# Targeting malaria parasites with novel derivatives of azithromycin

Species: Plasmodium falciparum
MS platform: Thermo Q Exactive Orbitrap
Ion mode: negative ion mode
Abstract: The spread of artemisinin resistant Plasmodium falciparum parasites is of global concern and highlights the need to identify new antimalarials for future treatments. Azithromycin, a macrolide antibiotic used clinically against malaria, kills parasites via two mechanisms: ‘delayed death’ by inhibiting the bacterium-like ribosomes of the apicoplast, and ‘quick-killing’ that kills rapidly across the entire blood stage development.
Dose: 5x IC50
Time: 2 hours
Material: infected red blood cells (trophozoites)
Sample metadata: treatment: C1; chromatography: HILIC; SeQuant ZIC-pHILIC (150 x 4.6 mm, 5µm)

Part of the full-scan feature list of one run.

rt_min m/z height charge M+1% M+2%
14.63 675.133 1.0e5 1 37 -
14.63 719.097 8.0e4 - - -
14.63 161.057 6.9e4 - - -
14.63 157.051 5.4e4 - - -
14.63 267.975 5.4e4 - - -
14.63 570.133 4.9e4 - - -
14.63 323.098 4.9e4 - - -
14.63 265.994 4.7e4 - - -
14.63 620.365 3.6e4 - - -
14.63 454.079 3.6e4 - - -
14.64 617.356 2.2e5 1 37 -
14.64 147.043 1.1e5 - - -
14.64 435.039 5.9e4 - - -
14.64 669.117 5.3e4 - - -
14.64 607.146 5.1e4 - - -
14.64 478.100 5.0e4 - - -
14.64 170.997 4.5e4 - - -
14.64 186.026 4.5e4 - - -
14.64 227.202 4.4e4 - - -
14.64 450.197 3.6e4 - - -
14.64 502.086 3.3e4 - - -
14.66 353.028 2.1e5 1 14 -
14.66 293.100 1.9e5 - - -
14.66 522.066 1.5e5 - - -
14.66 357.134 1.3e5 - - -
14.66 184.002 1.3e5 - - -
14.66 241.996 1.3e5 - - -
14.66 544.048 1.1e5 - - -
14.66 548.151 9.7e4 - - -
14.66 375.019 9.6e4 - - -
14.66 223.995 9.5e4 - - -
14.66 348.092 9.0e4 - - -
14.66 321.131 8.6e4 - - -
14.66 266.007 8.6e4 - - -
14.66 691.101 7.9e4 - - -
14.66 735.064 7.3e4 - - -
14.66 173.046 4.0e4 - - -
14.66 205.072 3.7e4 - - -
14.66 566.037 3.4e4 - - -
14.66 230.028 3.3e4 - - -
14.66 370.073 3.3e4 - - -
14.67 169.031 1.4e5 - - -
14.67 697.115 1.1e5 1 26 -
14.67 382.100 7.5e4 - - -
14.67 713.083 7.4e4 - - -
14.67 236.106 4.7e4 - - -
14.67 548.313 4.7e4 - - -
14.67 457.021 4.6e4 - - -
14.67 301.116 4.4e4 - - -
14.67 717.187 4.4e4 - - -
14.67 650.011 3.7e4 - - -
14.67 277.145 3.6e4 - - -
14.67 501.086 3.4e4 - - -
14.67 274.141 3.3e4 - - -
14.69 146.025 1.9e5 - - -
14.69 182.010 5.9e4 - - -
14.69 480.103 4.3e4 - - -
14.69 120.046 4.3e4 - - -
14.69 171.030 3.6e4 - - -
14.72 569.265 1.1e5 - - -
14.72 505.113 6.8e4 - - -
14.72 89.025 6.5e4 - - -
14.72 549.078 3.1e4 - - -
14.72 334.055 3.1e4 - - -
14.74 211.002 2.1e5 - - -
14.74 527.096 7.4e4 - - -
14.74 543.066 3.6e4 - - -
14.74 483.132 3.3e4 - - -
14.75 143.035 6.0e4 - - -
14.75 352.045 5.8e4 - - -
14.75 113.025 5.5e4 - - -
14.75 521.080 4.6e4 - - -
14.75 330.062 4.1e4 - - -
14.75 101.025 3.8e4 - - -
14.75 458.010 3.8e4 - - -
14.75 103.015 3.2e4 - - -
14.75 374.035 3.1e4 - - -
14.77 358.061 1.5e5 - - -
14.77 398.054 7.0e4 - - -
14.77 464.025 4.2e4 - - -
14.79 179.056 1.7e5 - - -
14.79 504.130 5.4e4 - - -
14.79 526.112 4.6e4 - - -
14.79 392.037 4.3e4 - - -
14.79 119.035 3.4e4 - - -
14.79 520.099 3.1e4 - - -
14.79 145.039 3.1e4 - - -
14.80 301.066 9.2e4 - - -
14.80 571.236 7.0e4 1 36 -
14.80 265.022 4.4e4 - - -
14.80 397.070 4.1e4 - - -
14.80 345.030 3.9e4 - - -
14.82 127.051 2.1e5 - - -
14.82 335.095 1.7e5 1 13 -
14.82 357.077 1.1e5 1 14 -
14.82 823.567 7.8e4 - - -
14.82 356.150 5.7e4 - - -
14.82 351.060 5.0e4 - - -
14.82 203.068 4.9e4 - - -
14.82 391.053 4.9e4 - - -
14.82 481.165 4.1e4 - - -
14.82 329.079 3.8e4 - - -
14.82 463.042 3.3e4 - - -
14.84 597.399 2.1e5 - - -
14.84 201.020 1.5e5 - - -
14.84 741.501 1.3e5 1 27 -
14.84 313.001 1.1e5 - - -
14.84 334.106 6.6e4 - - -
14.84 372.956 6.0e4 - - -
14.84 323.048 5.2e4 - - -
14.84 356.991 4.3e4 - - -
14.84 441.059 3.2e4 - - -
14.85 251.027 8.9e4 - - -
14.85 183.018 6.9e4 - - -
14.85 288.982 6.8e4 - - -
14.85 291.132 6.7e4 - - -
14.85 378.973 6.2e4 - - -
14.85 266.990 6.2e4 - - -
14.85 223.011 6.1e4 - - -
14.85 193.065 4.7e4 - - -
14.85 322.114 3.6e4 - - -
14.85 230.039 3.5e4 - - -
14.87 94.981 2.2e5 - - -
14.87 306.984 9.5e4 - - -
14.87 241.012 6.9e4 - - -
14.87 490.115 6.6e4 - - -
14.87 188.068 4.9e4 - - -
14.87 645.402 4.8e4 - - -
14.87 468.133 4.5e4 - - -
14.87 245.018 3.9e4 - - -
14.87 412.948 3.4e4 - - -
14.87 140.966 3.0e4 - - -
14.88 516.332 9.2e4 - - -
14.88 473.311 6.4e4 - - -
14.88 294.904 4.2e4 - - -
14.88 217.083 3.7e4 - - -
14.88 506.083 3.6e4 - - -
14.88 484.100 3.1e4 - - -
14.88 512.096 3.1e4 - - -
14.90 300.119 6.6e4 - - -
14.90 378.021 5.3e4 - - -
14.90 360.019 4.0e4 - - -
14.90 328.879 3.9e4 - - -
14.90 477.083 3.6e4 - - -
14.92 322.064 2.2e5 1 11 -
14.92 344.046 1.3e5 1 16 -
14.92 384.038 6.3e4 - - -
14.92 316.046 5.8e4 - - -
14.92 250.037 4.9e4 - - -
14.92 450.010 3.5e4 - - -
14.93 455.101 7.0e4 - - -
14.93 499.065 4.8e4 - - -
14.93 493.050 4.5e4 - - -
14.93 558.066 4.1e4 - - -
14.93 443.994 3.9e4 - - -
14.93 471.067 3.6e4 - - -
14.93 515.035 3.5e4 - - -
14.93 483.078 3.5e4 - - -
14.95 227.981 1.1e5 - - -
14.95 132.047 9.9e4 - - -
14.95 237.995 7.2e4 - - -
14.95 132.011 6.8e4 - - -
14.95 365.941 5.2e4 - - -
14.95 338.029 4.7e4 - - -
14.95 381.915 4.0e4 - - -
14.95 407.008 3.2e4 - - -
14.95 251.979 3.0e4 - - -
14.97 293.952 1.2e5 - - -
14.97 324.998 9.4e4 - - -
14.97 428.027 7.4e4 - - -
14.97 365.101 6.4e4 - - -
14.97 253.959 4.8e4 - - -
14.97 642.120 3.6e4 - - -
14.97 498.138 3.4e4 - - -
14.97 273.972 3.2e4 - - -
14.98 187.988 2.3e5 - - -
14.98 216.013 1.8e5 - - -
14.98 464.052 1.2e5 1 10 -
14.98 299.969 1.1e5 - - -
14.98 346.988 1.0e5 - - -
14.98 371.007 8.6e4 - - -
14.98 502.003 6.0e4 - - -
14.98 251.990 5.9e4 - - -
14.98 315.944 5.5e4 - - -
14.98 348.008 5.0e4 - - -
14.98 341.109 4.8e4 - - -
14.98 303.014 4.7e4 - - -
14.98 436.978 4.6e4 - - -
14.98 271.970 3.6e4 - - -
14.98 129.092 3.5e4 - - -
14.98 96.960 3.4e4 - - -
14.98 221.155 3.4e4 - - -
15.00 429.058 2.0e5 1 15 -
15.00 442.069 2.0e5 1 13 -
15.00 326.026 1.6e5 - - -
15.00 343.119 1.1e5 - - -
15.00 480.021 1.0e5 - - -
15.00 486.034 7.3e4 - - -
15.00 265.068 7.2e4 - - -
15.00 304.044 7.0e4 - - -
